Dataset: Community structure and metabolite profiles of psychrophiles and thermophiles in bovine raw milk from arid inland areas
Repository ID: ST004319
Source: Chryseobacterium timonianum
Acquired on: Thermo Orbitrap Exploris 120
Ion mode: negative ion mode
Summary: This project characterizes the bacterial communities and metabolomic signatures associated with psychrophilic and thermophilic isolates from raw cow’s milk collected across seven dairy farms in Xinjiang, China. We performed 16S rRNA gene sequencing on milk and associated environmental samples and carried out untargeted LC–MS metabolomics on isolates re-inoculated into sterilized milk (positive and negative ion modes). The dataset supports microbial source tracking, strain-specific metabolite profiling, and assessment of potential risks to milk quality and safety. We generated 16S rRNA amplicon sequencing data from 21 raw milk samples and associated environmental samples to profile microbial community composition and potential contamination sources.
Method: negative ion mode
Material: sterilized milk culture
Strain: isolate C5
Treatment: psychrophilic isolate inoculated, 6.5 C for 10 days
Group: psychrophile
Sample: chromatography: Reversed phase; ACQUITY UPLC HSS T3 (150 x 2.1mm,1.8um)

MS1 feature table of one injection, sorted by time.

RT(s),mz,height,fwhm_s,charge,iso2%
221,319.0834,1.7e4,2,-,-
222,509.2257,2.3e4,2,1,-
223,357.2405,2.3e4,3,-,-
223,122.0251,3.8e4,8,-,-
223,322.8877,3.8e4,108,-,-
224,101.0248,8.9e4,4,-,-
224,295.0833,1.9e4,2,-,-
224,113.0248,2.4e4,64,-,-
224,421.1376,2.1e4,5,-,-
225,301.1665,1.6e4,3,-,-
226,293.1403,1.6e4,3,-,-
226,207.0127,2.9e4,2,-,-
227,228.1249,1.9e4,3,-,-
228,227.0390,2.4e4,3,-,-
229,417.2141,3.9e4,3,1,-
230,121.0299,1.0e5,4,1,-
230,225.1140,2.1e4,4,-,-
231,101.0248,9.7e4,5,-,-
232,103.0404,1.9e4,6,-,-
232,117.9290,1.3e5,4,-,-
232,319.1342,2.1e4,5,-,-
232,361.1515,1.7e4,4,-,-
232,114.9344,6.1e4,7,-,-
232,228.0301,4.0e4,3,-,-
233,130.0878,6.1e4,5,-,-
233,182.0100,4.0e4,16,-,-
233,581.2260,3.4e4,3,1,-
233,183.0052,3.3e4,12,-,-
233,627.2318,2.6e4,4,1,-
233,355.1108,1.7e4,6,-,-
233,275.0545,1.6e4,7,-,-
233,114.9863,1.6e4,2,-,-
233,213.0262,3.1e4,30,-,-
233,166.0514,2.5e4,5,-,-
233,101.0248,8.9e4,2,-,-
233,169.0876,2.2e4,4,-,-
234,450.9958,4.2e4,5,1,-
234,118.9273,3.7e4,50,-,-
235,341.0742,6.5e4,3,1,-
235,211.0990,2.5e4,15,-,-
